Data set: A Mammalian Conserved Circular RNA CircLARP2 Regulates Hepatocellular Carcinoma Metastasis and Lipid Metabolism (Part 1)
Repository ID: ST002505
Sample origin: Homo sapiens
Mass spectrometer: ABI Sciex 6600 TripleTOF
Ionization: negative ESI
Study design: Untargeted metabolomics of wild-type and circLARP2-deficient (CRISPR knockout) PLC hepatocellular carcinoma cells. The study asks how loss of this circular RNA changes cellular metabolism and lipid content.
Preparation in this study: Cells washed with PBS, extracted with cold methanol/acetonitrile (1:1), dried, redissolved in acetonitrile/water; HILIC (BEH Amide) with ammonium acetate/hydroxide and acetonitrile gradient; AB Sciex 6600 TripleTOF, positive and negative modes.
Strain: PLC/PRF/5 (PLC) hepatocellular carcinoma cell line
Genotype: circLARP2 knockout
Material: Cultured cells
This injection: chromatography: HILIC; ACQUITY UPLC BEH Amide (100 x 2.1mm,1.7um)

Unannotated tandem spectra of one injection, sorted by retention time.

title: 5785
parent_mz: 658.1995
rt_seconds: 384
mz: [214.0501,367.1021]
intensity: [1000,59]

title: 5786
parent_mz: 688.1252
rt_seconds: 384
mz: [451.0809,214.0480,688.1266]
intensity: [1000,866,83]

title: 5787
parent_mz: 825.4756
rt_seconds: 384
mz: [214.0501,451.0779,825.4819,781.4744,140.0191,688.1082,782.4528,452.0842,497.2821]
intensity: [1000,893,620,237,47,47,47,32,32]

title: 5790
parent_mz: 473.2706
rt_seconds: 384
mz: [214.0501,473.2700,443.2514,140.0124,152.9980]
intensity: [1000,322,90,76,52]

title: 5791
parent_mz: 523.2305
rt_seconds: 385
mz: [214.0439,473.2700,258.1075,182.0210,119.0389,443.2514,479.1973,87.0069,399.2683,101.0263,140.0107,152.9962,170.0483,201.1351,214.0706,231.1517,291.0916,359.1496,422.1757,455.2596,74.0258,128.0315,154.0618,170.0868,180.0680,197.0568,214.1179,215.0421,302.1359,308.0804,309.0998,309.1147,324.2315,337.9504,342.2624,399.2907]
intensity: [1000,623,317,267,228,228,182,137,137,91,91,91,91,91,91,91,91,91,91,91,46,46,46,46,46,46,46,46,46,46,46,46,46,46,46,46]

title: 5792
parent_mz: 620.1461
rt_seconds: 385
mz: [383.1167,214.0480,367.0993,620.1547,134.0453,152.9962,384.1074,405.0872,405.1127,140.0074,176.0406,248.0600,258.1075,361.1148,381.9212,451.0808,454.9508,473.2792,474.2732,576.2513]
intensity: [1000,885,374,290,169,85,85,85,85,42,42,42,42,42,42,42,42,42,42,42]

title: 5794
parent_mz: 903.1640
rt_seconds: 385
mz: [451.0898,903.1707,214.0460,688.1227,689.0999,666.1266,689.1257,627.0638,666.1049]
intensity: [1000,875,841,609,110,70,50,37,37]

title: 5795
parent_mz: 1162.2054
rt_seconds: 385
mz: [1162.1975,925.1603,688.1117,451.0808,214.0480,1158.5311,689.1257,903.1581]
intensity: [1000,69,43,22,14,6,5,5]

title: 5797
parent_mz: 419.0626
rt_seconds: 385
mz: [182.0229,214.0480,179.0550,140.0124,59.0107,78.9630,197.0943,101.0277,152.9928,161.0421,179.0625,179.0813,198.0957,272.0941,272.1080]
intensity: [1000,1000,800,600,400,400,400,200,200,200,200,200,200,200,200]

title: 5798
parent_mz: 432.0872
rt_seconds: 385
mz: [195.0481,129.0160,177.0339,214.0460,75.0046,78.9580,87.0148,101.0234,179.0531,182.0210,195.8456,196.0502,210.9836,210.9979,217.0351,218.0652,414.0761]
intensity: [1000,131,87,87,44,44,44,44,44,44,44,44,44,44,44,44,44]

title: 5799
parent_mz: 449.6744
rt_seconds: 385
mz: [195.0481,214.0501,140.0157,78.9555,177.0395,195.0598,213.0132]
intensity: [1000,1000,500,250,250,250,250]

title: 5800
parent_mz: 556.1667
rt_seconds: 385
mz: [214.0480]
intensity: [1000]

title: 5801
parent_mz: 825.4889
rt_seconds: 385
mz: [214.0460,825.4818,781.4586,140.0124]
intensity: [1000,317,105,33]

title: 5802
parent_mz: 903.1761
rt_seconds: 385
mz: [903.1665,688.1191,825.4939,214.0501,666.1302,689.1073,627.0356,781.4782,826.4873,842.1006,900.3394,451.0689,627.0673,781.4271]
intensity: [1000,473,108,84,37,37,28,28,28,28,28,18,18,18]

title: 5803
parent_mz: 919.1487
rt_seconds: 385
mz: [919.1439,704.0898,688.1227,704.0674,704.1159,682.1131,903.1412,666.1302,825.4535,825.4899,858.0864,903.1792,903.2256,214.0480,643.0297,666.1556,705.0931,904.1465,916.2792,451.0659,520.9000,581.9862,602.1786,627.0462,666.0977,688.1559,689.1183,781.4546,858.0535,858.1070,860.1251,903.4241,903.5339]
intensity: [1000,113,99,87,87,70,69,52,52,52,52,52,52,35,35,35,35,35,35,17,17,17,17,17,17,17,17,17,17,17,17,17,17]

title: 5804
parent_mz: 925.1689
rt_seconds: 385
mz: [925.1646,451.0868,688.1227,214.0480]
intensity: [1000,611,110,71]

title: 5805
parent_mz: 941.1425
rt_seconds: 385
mz: [451.0808,941.1406,688.1339,925.1646,214.0480,467.0576,689.1183,452.0871,704.0972,926.1607]
intensity: [1000,708,501,347,294,154,40,33,32,32]

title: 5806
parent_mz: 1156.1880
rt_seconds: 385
mz: [1156.1888,451.0838,925.1518,941.1190,688.1227,214.0501,925.1988,903.1707,926.1650,467.0515,682.0911,688.1559,704.0935,919.1141,919.1694,919.1823,925.1047,926.1307,941.2095,452.0662,467.0273,467.0789,682.1168,682.1388,689.1146,689.1368,704.1084,880.0612,903.1158,903.2087,941.0587,942.1150,1097.0321,1101.7377]
intensity: [1000,486,228,174,171,84,83,50,50,34,34,34,34,34,34,34,34,34,34,17,17,17,17,17,17,17,17,17,17,17,17,17,17,17]

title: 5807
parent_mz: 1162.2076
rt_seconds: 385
mz: [1162.2024,925.1689,688.1154,451.0868,1158.5311,214.0501]
intensity: [1000,63,30,15,8,7]

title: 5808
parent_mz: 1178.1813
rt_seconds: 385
mz: [1178.1893,1162.1975,925.1689,451.0838,688.1339,214.0439,926.1650,941.1448,942.1409,1118.0940,1163.1702,1163.1941,1162.2886]
intensity: [1000,354,340,57,46,34,34,34,17,17,17,17,17]

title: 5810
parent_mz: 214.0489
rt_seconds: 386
mz: [78.9605,140.0156,152.9996]
intensity: [1000,130,41]

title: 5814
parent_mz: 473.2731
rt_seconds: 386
mz: [473.2665,214.0478,443.2569,201.1369,143.0479,455.2651,231.1430,258.1502,399.2651,429.2522,100.0386,145.0633,145.1005,154.0651,213.1299,214.1568,337.9888,74.0233,99.0544,101.0276,119.0342,130.0618,157.0620,184.1083,187.0658,342.2387,408.1612,411.2556,456.2701]
intensity: [1000,674,601,265,242,116,88,70,70,70,53,53,53,53,53,53,53,35,35,35,35,35,35,35,35,35,35,35,35]

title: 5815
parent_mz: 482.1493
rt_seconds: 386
mz: [267.0990,473.2665,214.0478,443.2569,201.1369,245.1163,455.2621,130.0858,152.9996,166.0826,399.2735,429.2522,474.2789,128.0314,140.0090,154.0512,214.1568,231.1387,245.0218,249.0833,253.1983,266.2706,271.2069,276.9199,324.2287,347.9290,421.9617,474.2635]
intensity: [1000,517,361,272,218,218,163,109,109,109,109,109,109,54,54,54,54,54,54,54,54,54,54,54,54,54,54,54]

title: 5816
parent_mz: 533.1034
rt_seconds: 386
mz: [214.0478,451.0834,267.0921,296.0556,140.0139,152.9944,245.1142,296.0967,412.0111,443.2687,473.0617,473.0862]
intensity: [1000,128,93,70,47,47,47,47,47,47,47,47]

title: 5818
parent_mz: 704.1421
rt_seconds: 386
mz: [451.0894,214.0499,588.1135,467.0724,150.0350,215.0522,452.0747,467.0390,588.1374,589.1158]
intensity: [1000,660,81,49,33,33,33,33,33,33]

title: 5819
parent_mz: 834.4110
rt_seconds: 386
mz: [451.0834,214.0478,130.0329,344.0242,452.0927]
intensity: [1000,397,99,99,99]

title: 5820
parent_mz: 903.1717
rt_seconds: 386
mz: [903.1741,688.1111,689.1324,451.0804,627.0316,666.1079,834.4353,214.0519,451.0953,627.0703,667.1237,842.1162,842.1447,688.0447]
intensity: [1000,511,59,52,31,31,31,21,21,21,21,21,21,20]

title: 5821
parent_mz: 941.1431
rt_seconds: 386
mz: [941.1354,451.0834,688.1185,214.0499,467.0602,903.1741,704.0966,689.1324,704.0668,452.0807]
intensity: [1000,652,642,191,141,84,64,35,35,26]

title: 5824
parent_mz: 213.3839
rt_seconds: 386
mz: [78.9580,140.0123,152.9961]
intensity: [1000,130,46]

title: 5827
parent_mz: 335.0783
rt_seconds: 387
mz: [78.9567,154.0634,171.0023,155.0643,152.9909,155.0381,155.0486,187.0350,243.0199]
intensity: [1000,590,590,472,118,118,118,118,118]

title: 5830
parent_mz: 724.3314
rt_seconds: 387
mz: [451.0744,588.0999,214.0458,390.0341,452.0897,503.2183,503.2372,666.0354,666.0898,667.0294,667.0693]
intensity: [1000,1000,667,333,333,333,333,333,333,333,333]

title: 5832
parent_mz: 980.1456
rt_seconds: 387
mz: [506.0465,743.0889,214.0416,451.0744,743.1196,805.9732,806.0171,743.0621,506.0338,734.9070,834.9468]
intensity: [1000,1000,750,750,750,750,750,500,250,250,250]

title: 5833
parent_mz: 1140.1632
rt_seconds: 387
mz: [925.1253,980.1420,743.0966,903.1488,1080.0127,506.0401,688.0927,864.0933,864.1263,925.0740,980.0980,1019.0254,1079.9805,1080.2113]
intensity: [1000,750,500,500,500,250,250,250,250,250,250,250,250,250]

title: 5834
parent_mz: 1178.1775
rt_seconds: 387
mz: [1178.1786,925.1595,941.1656,451.0864,688.1259,214.0519,688.0963,688.1479,704.0854,704.1078,926.1684,925.0782,926.1385,926.2026,941.0837,1117.9426,1118.0977,1140.1661,1141.0963,1174.4437]
intensity: [1000,327,64,38,38,26,26,26,26,26,26,25,13,13,13,13,13,13,13,13]

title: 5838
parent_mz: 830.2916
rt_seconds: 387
mz: [830.2894,214.0523,593.2643,615.2555,349.1440,594.2744,78.9568,451.0751,452.0874,615.2868,768.9984,107.0437,114.9974,140.0042,154.0566,179.0871,180.0606,215.0402,327.1657,356.1020,451.0901,577.0278,592.9906,593.0282,593.1172,593.1514,616.2492,647.9459,648.9514,770.0587,770.1873,771.0728,808.4177]
intensity: [1000,584,540,346,168,102,67,67,67,67,67,35,35,35,35,35,35,35,35,35,35,35,35,35,35,35,35,35,35,35,35,35,35]

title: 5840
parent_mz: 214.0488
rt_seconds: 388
mz: [78.9606,140.0142,152.9981]
intensity: [1000,126,39]

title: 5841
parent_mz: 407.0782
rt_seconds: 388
mz: [78.9606,140.0158,152.9963,214.0481]
intensity: [1000,384,84,54]

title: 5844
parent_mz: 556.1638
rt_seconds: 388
mz: [214.0481,140.0142]
intensity: [1000,31]

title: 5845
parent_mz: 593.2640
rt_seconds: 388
mz: [214.0481,593.2712,327.1631,130.0892]
intensity: [1000,156,88,36]

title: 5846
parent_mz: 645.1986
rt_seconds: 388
mz: [408.1561,214.0481,408.0085,645.1983,187.0718,409.1673]
intensity: [1000,114,102,100,58,46]
